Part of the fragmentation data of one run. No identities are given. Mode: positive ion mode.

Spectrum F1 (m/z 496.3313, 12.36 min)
150.127 5
357.338 4
493.330 10
494.564 100
496.328 84

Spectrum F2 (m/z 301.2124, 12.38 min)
109.100 10
110.101 10
118.075 9
123.117 8
133.098 12
154.087 11
157.161 11
167.145 10
172.121 11
175.116 9
231.170 9
234.864 13
235.844 8
238.222 9
240.236 10
258.249 19
259.250 10
277.261 8
287.115 9
294.722 10
299.187 12
301.212 100

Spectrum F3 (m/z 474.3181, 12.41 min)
79.078 4
107.051 4
116.055 16
118.062 5
122.066 5
128.952 6
149.059 10
168.067 4
172.114 11
236.064 4
391.179 5
419.356 8
425.335 5
463.973 4
471.101 5
471.215 4
471.330 5
471.360 6
472.110 12
472.311 7
472.373 5
474.315 100

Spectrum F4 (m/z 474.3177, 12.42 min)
107.047 9
116.051 54
117.050 9
118.049 12
149.058 18
167.073 11
172.118 35
173.117 40
200.950 12
235.105 11
270.978 14
288.041 10
289.271 9
304.984 11
408.312 11
409.283 15
471.108 17
472.111 19
472.284 23
472.335 10
472.390 27
474.312 100

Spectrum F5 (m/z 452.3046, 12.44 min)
138.912 5
152.068 5
163.145 5
163.837 5
168.002 6
192.959 5
210.151 5
228.268 4
255.139 6
264.279 6
269.187 5
295.118 6
341.237 5
411.261 5
413.267 6
415.355 5
423.331 5
433.290 5
438.696 7
449.280 5
450.408 15
452.303 100

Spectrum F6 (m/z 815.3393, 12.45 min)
116.053 7
140.143 8
172.115 35
184.074 23
285.026 5
439.132 100
440.135 31
441.130 53
442.134 11
813.679 11

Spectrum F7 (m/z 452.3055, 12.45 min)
139.109 6
167.995 7
173.170 6
246.096 6
247.079 7
270.312 7
301.961 7
307.202 7
314.306 9
320.016 7
365.323 6
374.128 6
407.202 6
411.268 7
411.317 7
413.279 7
435.326 8
435.397 7
436.340 7
449.400 7
450.408 26
452.301 100

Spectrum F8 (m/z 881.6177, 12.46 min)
116.055 10
135.002 12
146.982 11
172.116 12
226.955 24
270.983 16
288.936 10
350.302 34
351.314 11
419.189 10
439.131 11
442.125 12
495.562 21
522.594 11
537.363 11
553.456 27
555.473 11
668.840 11
741.571 13
843.611 10
848.410 12
881.618 100

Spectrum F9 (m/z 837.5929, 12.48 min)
134.999 6
184.072 16
185.080 4
225.080 4
226.949 4
238.951 5
385.184 4
439.126 4
494.578 5
495.546 4
498.901 5
553.463 23
554.458 19
555.468 4
564.549 6
566.901 4
652.614 4
653.610 4
682.486 4
740.945 4
835.654 4
837.591 100

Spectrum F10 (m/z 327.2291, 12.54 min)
102.057 6
109.101 5
123.113 6
137.128 7
146.994 5
151.152 7
164.150 10
166.176 6
177.164 6
193.100 8
209.082 7
214.186 6
215.183 7
248.237 9
249.251 6
266.256 6
271.239 6
283.257 13
287.159 6
299.256 7
311.284 9
327.226 100

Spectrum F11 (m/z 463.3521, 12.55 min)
113.977 3
116.049 3
117.941 3
174.022 3
181.001 2
183.055 3
203.182 3
207.996 3
215.128 2
234.057 3
239.163 2
299.201 4
310.309 7
311.310 3
327.226 8
336.168 3
339.225 3
397.133 2
460.329 3
461.309 3
461.361 4
463.350 100

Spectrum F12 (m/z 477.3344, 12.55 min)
107.048 9
135.066 9
149.059 10
167.076 11
172.115 15
173.078 13
223.025 9
270.981 8
330.938 10
368.220 10
417.174 9
431.320 8
434.272 9
435.308 9
439.134 100
440.129 18
456.050 9
474.281 9
474.821 9
475.323 49
475.418 15
477.334 49

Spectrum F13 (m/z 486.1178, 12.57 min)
152.149 10
172.115 28
173.120 8
174.119 7
184.123 11
189.055 6
207.009 7
231.092 10
245.104 9
246.039 13
257.110 12
263.062 19
273.141 7
286.150 8
287.157 25
292.247 7
312.990 10
319.128 100
320.134 30
447.270 6
484.390 8
486.114 8

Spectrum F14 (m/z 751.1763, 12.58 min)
164.013 8
172.113 26
217.109 7
250.059 6
311.008 62
327.007 6
335.049 9
371.289 8
375.258 8
375.325 10
399.194 27
401.185 19
530.521 7
547.086 9
548.075 6
549.120 7
607.582 7
666.433 7
687.204 8
749.460 8
749.535 100
751.172 41

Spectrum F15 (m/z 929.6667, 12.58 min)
116.051 22
172.115 69
173.119 13
174.112 6
399.192 100
400.194 32
401.188 12
553.458 13
554.458 7

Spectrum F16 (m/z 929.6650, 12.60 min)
116.052 23
158.970 6
172.116 89
174.110 10
175.113 6
226.956 5
294.903 5
307.279 6
366.237 6
399.192 100
400.198 24
401.193 17
402.182 11
403.276 5
417.211 6
477.335 8
550.457 6
553.455 20
572.188 6
575.821 5
616.169 10
725.581 5

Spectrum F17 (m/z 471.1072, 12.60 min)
107.085 8
116.052 15
128.142 7
145.102 6
167.078 7
169.098 8
172.114 44
173.119 11
185.128 7
189.133 7
200.955 10
215.178 6
286.030 7
302.165 6
332.246 8
346.089 8
359.889 9
407.323 7
426.210 7
469.329 13
469.463 11
471.104 100

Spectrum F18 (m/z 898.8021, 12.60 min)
172.113 15
174.111 9
219.172 9
226.952 10
365.127 9
399.186 9
432.250 9
440.127 9
456.265 10
459.291 11
516.247 10
522.502 10
522.595 100
523.600 68
524.599 9
541.334 11
553.458 10
576.504 9
614.176 14
616.188 10
760.850 9
896.717 9

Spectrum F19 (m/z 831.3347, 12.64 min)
116.054 8
140.142 4
172.116 44
173.121 4
184.073 7
393.205 6
439.133 100
440.136 21
441.132 47
442.132 9

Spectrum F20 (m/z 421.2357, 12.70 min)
172.116 9
202.121 10
226.952 5
254.248 100
255.251 12
256.257 4
282.281 12
283.264 4
300.294 6
318.005 5
382.076 8
400.090 9
406.354 6
418.182 6
419.185 17
419.288 5
421.234 19

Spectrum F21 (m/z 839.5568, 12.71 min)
172.116 29
173.119 4
184.071 9
204.088 4
226.951 6
362.929 4
415.187 80
416.190 25
417.185 19
421.332 6
447.357 100
448.359 27
835.666 8
837.683 6

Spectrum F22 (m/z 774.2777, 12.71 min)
116.053 16
128.144 5
156.138 27
172.116 40
184.074 10
204.087 6
286.038 7
352.108 19
354.106 7
395.156 12
397.159 8
415.186 9
447.351 6
455.127 100
456.133 28
457.124 48
458.127 6
459.127 7
471.105 9
472.111 8
473.100 12
774.269 29

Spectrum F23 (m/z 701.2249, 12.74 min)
116.052 8
140.144 10
150.126 9
172.115 45
173.118 14
184.072 100
204.087 8
299.998 11
301.992 9
318.006 15
320.005 9
382.081 7
384.069 7
439.127 12
440.144 8
471.103 39
472.101 15
473.100 26
532.397 7
699.473 9
699.546 8
701.219 68

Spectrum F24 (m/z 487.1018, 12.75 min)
133.075 8
150.128 12
156.138 100
162.064 8
172.118 9
173.118 9
228.181 8
266.250 8
283.263 19
328.152 10
421.335 8
423.149 34
425.154 14
445.126 7
445.340 20
447.161 10
448.163 8
463.265 9
484.473 13
485.383 57
485.476 19
487.100 24

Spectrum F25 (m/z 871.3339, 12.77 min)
150.126 19
172.112 35
174.955 14
178.118 14
200.948 21
212.101 14
226.948 26
227.957 14
243.070 100
261.094 15
441.129 15
442.122 16
447.072 14
447.163 78
448.157 30
449.162 24
450.158 17
492.975 19
494.559 27
530.319 16
623.543 14
868.702 16

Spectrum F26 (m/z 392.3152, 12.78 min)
131.083 7
149.023 7
154.085 8
166.068 8
168.036 9
172.114 9
184.071 8
184.885 6
191.145 6
194.108 6
204.082 9
235.176 8
265.267 7
293.173 9
327.223 6
331.050 9
351.277 7
351.306 8
367.201 7
372.229 7
389.386 6
392.312 100

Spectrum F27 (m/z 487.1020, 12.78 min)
146.103 11
147.113 8
156.138 29
157.138 10
184.071 6
204.093 6
243.143 6
281.184 7
285.300 7
352.890 6
423.144 13
423.171 9
425.165 9
443.121 7
445.248 6
446.227 6
472.270 7
484.397 7
484.475 22
485.290 6
485.381 100
485.476 15

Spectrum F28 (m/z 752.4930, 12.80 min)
157.076 3
164.013 7
274.892 3
278.889 3
284.988 3
402.350 3
415.193 5
448.369 3
455.144 3
465.517 3
582.339 3
589.553 3
673.800 3
694.501 4
695.532 3
709.509 3
711.584 3
748.647 3
750.005 5
750.486 3
750.536 4
752.488 100

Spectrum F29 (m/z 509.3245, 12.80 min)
109.103 8
135.008 11
174.096 8
213.779 11
245.149 8
301.211 11
311.227 8
325.264 7
339.226 8
363.310 9
375.940 7
412.295 8
463.129 8
465.260 8
471.111 9
481.680 10
490.314 7
506.450 10
507.308 14
507.363 8
507.804 7
509.318 100

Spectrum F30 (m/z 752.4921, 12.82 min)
116.053 2
120.966 2
150.128 2
164.012 4
173.123 3
188.108 2
226.968 3
264.885 2
286.974 2
352.314 2
379.119 2
425.270 2
439.113 2
468.373 2
689.445 2
711.971 2
717.963 2
720.695 2
744.542 2
750.005 6
750.723 2
752.489 100

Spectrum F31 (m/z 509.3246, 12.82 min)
111.114 11
172.117 16
184.126 13
221.136 11
255.047 11
262.049 11
265.965 13
271.311 11
276.080 11
294.094 12
336.270 12
379.254 11
426.309 13
439.155 17
471.102 22
486.128 11
506.477 17
507.244 11
507.293 30
507.397 11
507.473 15
509.323 100

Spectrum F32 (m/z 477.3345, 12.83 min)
107.049 13
108.056 7
116.051 14
135.001 13
149.061 20
163.120 7
167.072 10
178.966 6
185.885 7
226.962 7
255.989 6
349.779 6
417.272 7
439.128 13
459.316 6
474.112 6
474.308 6
474.415 7
475.097 8
475.325 47
475.413 7
477.332 100

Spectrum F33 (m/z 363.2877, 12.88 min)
138.038 10
149.026 8
151.135 12
155.089 10
158.964 15
159.123 11
167.992 19
168.996 10
169.997 8
176.969 8
177.160 10
226.951 8
228.951 9
264.266 9
287.243 9
290.026 7
320.294 15
321.977 7
323.294 6
348.261 10
361.295 8
363.285 100

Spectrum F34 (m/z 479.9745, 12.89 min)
116.052 26
129.989 16
142.159 16
192.103 14
234.047 15
279.897 14
293.115 14
309.197 17
394.302 19
439.131 37
440.243 14
441.127 20
469.808 16
477.113 15
477.333 73
477.428 35
478.106 14
478.158 15
478.235 14
478.340 54
478.439 100
479.969 36

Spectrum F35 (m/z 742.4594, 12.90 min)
120.967 19
163.150 13
172.129 15
184.074 21
200.952 13
270.979 18
311.254 13
336.922 14
378.292 26
405.842 14
431.159 25
433.152 14
469.928 15
558.481 16
603.544 16
608.875 17
686.459 17
708.460 100
708.958 53
709.464 31
709.968 23
725.559 18

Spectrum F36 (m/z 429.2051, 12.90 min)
141.163 7
171.164 7
172.114 26
184.078 6
209.159 5
226.948 8
227.076 100
227.175 6
227.877 6
227.956 12
228.081 13
229.072 14
245.089 6
351.302 7
362.923 7
387.280 5
389.274 5
409.361 5
426.407 21
427.410 17
427.443 7
429.209 12

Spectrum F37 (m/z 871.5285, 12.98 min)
172.122 14
227.084 15
431.180 35
432.185 6
433.180 8
459.339 5
460.346 7
461.350 7
463.365 100
464.371 28
465.360 5
466.544 4
471.114 4
473.123 6

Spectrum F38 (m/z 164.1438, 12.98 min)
72.942 11
106.068 12
107.079 10
119.081 8
120.086 25
121.089 8
133.094 10
134.098 67
134.967 11
135.109 100
135.131 10
136.086 12
136.109 12
147.091 10
148.120 17
149.126 63
150.172 6
161.110 6
162.120 7

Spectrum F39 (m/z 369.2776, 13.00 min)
138.134 8
158.965 9
172.113 10
174.132 11
180.960 6
181.088 9
217.108 5
235.242 5
264.270 8
313.351 6
319.301 7
327.238 4
330.251 8
349.351 7
351.296 9
353.283 11
367.251 8
367.291 6
367.317 13
369.280 100

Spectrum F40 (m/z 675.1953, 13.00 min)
142.129 18
150.133 19
172.117 18
184.079 17
186.080 16
335.220 19
466.106 42
467.109 28
469.119 19
471.111 21
472.112 23
472.998 22
505.959 18
604.552 18
607.523 16
642.430 100
642.937 42
643.414 25
672.208 20
672.925 19
673.412 46
673.510 19

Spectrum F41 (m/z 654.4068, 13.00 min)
135.107 4
150.126 6
156.149 4
226.955 7
301.184 7
359.231 4
380.958 4
402.311 4
506.233 5
599.414 5
619.948 5
620.415 100
620.516 7
620.916 82
621.034 5
621.423 35
621.615 5
621.923 14
622.424 5
631.920 7
646.236 6
652.594 7

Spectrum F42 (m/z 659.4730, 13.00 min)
150.129 32
173.086 12
175.155 13
206.008 12
223.146 13
246.097 13
316.208 14
323.164 12
339.199 12
359.224 13
370.290 15
483.811 15
506.231 16
522.431 12
524.854 12
620.412 20
620.912 12
628.400 13
637.732 12
656.325 18
657.425 24
659.479 100

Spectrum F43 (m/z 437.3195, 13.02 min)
111.124 6
135.121 5
148.125 6
165.163 5
167.986 5
196.126 5
197.125 5
199.097 6
201.129 6
211.142 6
254.173 6
268.261 28
269.265 6
280.176 6
399.249 5
409.115 5
421.341 6
434.391 15
435.262 5
435.322 8
435.392 9
437.315 100

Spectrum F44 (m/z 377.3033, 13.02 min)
91.055 12
109.100 11
149.023 12
149.134 9
158.966 15
167.999 14
243.947 11
244.189 8
264.259 7
309.129 7
317.272 9
318.287 7
320.289 7
331.277 7
334.313 23
335.306 8
337.251 14
358.236 7
361.293 15
362.285 10
375.325 9
377.301 100

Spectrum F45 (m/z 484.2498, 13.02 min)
126.015 14
128.142 29
130.156 15
156.135 15
167.023 17
172.114 30
189.113 15
204.086 23
223.091 43
226.219 19
226.949 14
279.151 87
280.154 22
281.142 14
282.271 17
355.092 100
356.099 26
373.227 14
423.292 14
481.348 16
481.459 20
482.463 34

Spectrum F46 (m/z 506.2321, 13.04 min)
111.031 5
114.917 5
116.051 13
137.069 12
172.113 25
172.990 13
173.117 8
173.991 6
204.081 5
242.119 5
269.150 6
302.144 6
304.132 5
335.117 7
463.309 6
463.354 6
464.105 7
472.231 6
503.438 8
504.089 5
504.439 53
506.225 100

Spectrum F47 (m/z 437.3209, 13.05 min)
135.005 14
171.111 13
179.144 13
181.099 13
185.133 14
188.165 13
196.109 13
197.030 13
206.107 14
225.129 20
227.129 13
229.181 13
241.194 13
243.140 18
307.131 13
367.309 25
417.313 16
419.326 13
421.344 24
435.322 100
435.371 23
437.320 42

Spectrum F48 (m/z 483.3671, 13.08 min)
116.049 4
124.026 2
167.990 2
172.115 2
224.122 2
226.220 3
236.058 11
245.048 2
245.229 2
249.170 2
273.234 2
282.275 4
300.192 2
321.262 2
379.287 2
440.233 2
441.317 2
457.942 2
480.355 4
480.453 5
481.362 4
483.362 100

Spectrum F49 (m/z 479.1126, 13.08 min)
172.116 5
210.875 4
226.214 5
274.131 9
389.329 5
435.374 4
439.309 5
459.313 5
461.332 5
462.240 5
476.314 5
476.421 12
477.331 100
477.383 5
477.427 10

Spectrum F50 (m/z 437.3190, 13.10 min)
123.116 5
128.013 5
131.087 5
133.100 5
147.001 5
172.114 7
174.108 5
202.127 5
220.079 11
236.058 12
243.170 5
248.105 13
250.099 5
256.264 5
267.204 7
310.307 18
355.303 6
388.289 5
419.326 9
435.257 6
435.348 8
437.315 100

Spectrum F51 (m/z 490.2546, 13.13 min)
150.127 12
172.111 21
173.116 7
187.136 8
221.131 8
226.951 10
240.159 8
270.311 8
270.975 10
282.277 8
352.891 8
355.231 8
361.100 8
362.080 8
447.318 9
475.423 8
485.796 8
487.113 18
487.409 14
488.334 11
488.420 34
490.248 100

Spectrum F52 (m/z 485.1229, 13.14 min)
116.052 16
121.106 11
142.181 11
150.126 21
164.979 11
172.113 19
187.131 10
189.159 14
214.161 12
265.966 10
274.224 13
286.035 11
292.197 11
353.269 12
420.389 11
421.373 10
443.297 21
447.347 15
467.444 11
483.363 46
483.472 23
485.116 100

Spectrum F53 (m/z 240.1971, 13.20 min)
118.048 95
128.137 65
139.148 75
172.094 67
181.158 93
222.187 100
224.103 85

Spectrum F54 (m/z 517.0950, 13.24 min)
116.051 35
134.095 16
150.125 24
172.115 35
186.128 20
187.137 17
245.121 22
393.289 18
413.259 16
449.322 19
475.320 17
477.328 100
478.331 16
479.336 24
481.408 14
500.090 28
514.349 15
514.437 42
515.127 19
515.269 17
515.332 18
515.429 23

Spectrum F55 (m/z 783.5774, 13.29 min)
301.136 9
393.292 100
394.294 31
395.301 5
413.260 55
414.267 10
779.561 5

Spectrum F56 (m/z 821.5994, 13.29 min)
172.113 19
175.955 20
195.057 41
315.178 21
393.295 51
394.300 33
413.261 61
414.256 24
427.278 21
433.281 100
434.281 50
435.299 22
446.142 21
453.286 38
453.388 34
462.339 21
471.247 38
475.377 29
483.466 21
818.606 24
818.654 20
818.983 30

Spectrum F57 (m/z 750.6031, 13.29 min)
301.133 12
311.005 4
413.260 100
413.322 6
414.263 30
415.266 8
475.384 7
476.393 5
479.349 4
748.526 5

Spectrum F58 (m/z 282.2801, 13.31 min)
143.084 58
185.124 53
216.924 48
228.224 42
253.255 52
260.771 20
266.279 44
267.281 38
277.002 48
279.891 39
280.170 33
280.257 100

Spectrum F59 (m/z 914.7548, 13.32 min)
166.080 6
461.333 5
462.348 56
463.351 22
464.100 8
471.241 96
472.247 6
475.381 100
476.384 42
477.387 5
522.591 4
523.596 4

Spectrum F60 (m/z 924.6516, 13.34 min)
200.952 13
226.947 15
227.083 7
341.233 7
378.913 7
471.097 7
471.238 59
472.243 30
473.243 28
474.245 10
475.380 100
476.385 21
477.326 8
477.385 7
479.342 19
491.318 6
511.559 7
522.583 8
532.327 6
625.809 7
835.678 6
920.719 7

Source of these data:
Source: Actinomyces sp. XH001
Mass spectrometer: maXis
Sample: material: biofilm extract
Study: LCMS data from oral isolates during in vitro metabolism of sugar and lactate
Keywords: oral bacteria
